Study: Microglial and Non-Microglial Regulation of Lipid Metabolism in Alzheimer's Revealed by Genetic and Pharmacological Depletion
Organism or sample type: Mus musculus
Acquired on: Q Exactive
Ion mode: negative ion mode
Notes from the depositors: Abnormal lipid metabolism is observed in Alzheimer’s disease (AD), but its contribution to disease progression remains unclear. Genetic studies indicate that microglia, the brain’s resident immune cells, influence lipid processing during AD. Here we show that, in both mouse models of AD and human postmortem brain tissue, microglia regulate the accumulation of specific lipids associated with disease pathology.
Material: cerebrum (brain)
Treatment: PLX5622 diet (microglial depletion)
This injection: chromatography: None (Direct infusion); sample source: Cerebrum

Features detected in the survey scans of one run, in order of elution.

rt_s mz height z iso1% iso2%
101 884.599 1.2e4 - - -
103 560.453 9.4e3 - - -
104 796.483 1.8e4 2 81 -
104 721.962 1.1e4 - - -
104 723.514 2.2e4 - - -
104 830.589 2.2e4 - - -
104 703.516 1.9e4 - - -
104 790.936 1.8e4 - - -
104 973.548 1.4e4 - - -
104 847.529 1.3e4 - - -
104 721.479 1.1e4 - - -
105 666.441 1.4e4 - - -
105 886.937 1.1e4 - - -
105 775.529 1.4e4 - - -
106 842.503 1.6e4 - - -
106 617.329 1.4e4 - - -
106 721.519 1.2e4 - - -
106 756.934 9.6e3 - - -
106 825.930 8.9e3 - - -
107 776.555 2.0e4 - - -
107 789.526 1.1e4 - - -
108 920.940 1.7e4 - - -
108 746.970 1.4e4 - - -
108 762.346 9.2e3 - - -
109 834.563 2.0e4 - - -
109 704.958 2.0e4 - - -
109 936.838 1.8e4 - - -
109 900.857 1.8e4 - - -
109 977.784 1.6e4 - - -
109 807.533 1.5e4 - - -
109 733.413 1.4e4 - - -
109 557.333 1.4e4 - - -
109 693.769 1.2e4 - - -
109 709.941 2.2e4 - - -
109 580.961 2.0e4 - - -
109 675.939 1.7e4 - - -
109 799.536 1.2e4 - - -
109 755.576 9.0e3 - - -
110 834.946 1.7e4 - - -
110 565.518 1.3e4 - - -
110 740.510 1.3e4 - - -
110 553.255 1.3e4 - - -
110 633.330 1.2e4 - - -
111 759.937 2.0e4 - - -
111 625.942 1.8e4 - - -
111 696.335 1.8e4 - - -
111 681.354 1.6e4 - - -
111 845.607 1.5e4 - - -
111 717.524 1.4e4 - - -
111 817.533 1.4e4 - - -
111 721.478 1.4e4 - - -
111 742.384 1.3e4 - - -
111 604.360 1.1e4 - - -
111 654.289 1.0e4 - - -
111 993.925 1.9e4 - - -
111 643.552 1.8e4 - - -
111 913.527 1.6e4 - - -
111 782.532 1.5e4 - - -
111 653.306 1.4e4 - - -
111 917.485 1.4e4 - - -
111 802.956 1.4e4 - - -
111 856.506 1.4e4 - - -
111 760.468 1.4e4 - - -
111 604.252 1.4e4 - - -
111 818.579 1.4e4 - - -
111 657.532 1.3e4 - - -
111 729.541 1.2e4 - - -
112 856.569 1.9e4 - - -
112 644.957 1.6e4 - - -
112 655.549 1.5e4 - - -
114 973.548 1.5e4 - - -
114 775.933 1.9e4 - - -
115 795.570 1.0e4 - - -
115 888.847 1.9e4 - - -
116 722.970 2.0e4 - - -
116 779.576 1.9e4 - - -
116 563.118 1.6e4 - - -
116 877.587 1.3e4 - - -
116 867.505 1.2e4 - - -
116 680.361 2.1e4 - - -
116 785.489 2.0e4 - - -
116 860.524 1.9e4 - - -
116 729.561 1.8e4 - - -
116 752.006 1.8e4 - - -
116 724.448 1.8e4 - - -
116 822.543 1.6e4 - - -
116 790.936 1.6e4 - - -
116 564.534 1.5e4 - - -
116 651.386 1.5e4 - - -
116 856.927 1.4e4 - - -
117 809.571 2.1e4 - - -
117 892.643 2.1e4 - - -
117 725.936 2.0e4 - - -
117 842.503 1.9e4 - - -
117 788.522 1.8e4 - - -
117 729.542 1.8e4 - - -
117 777.510 1.8e4 - - -
117 772.395 1.7e4 - - -
117 771.978 1.7e4 - - -
117 884.600 1.6e4 - - -
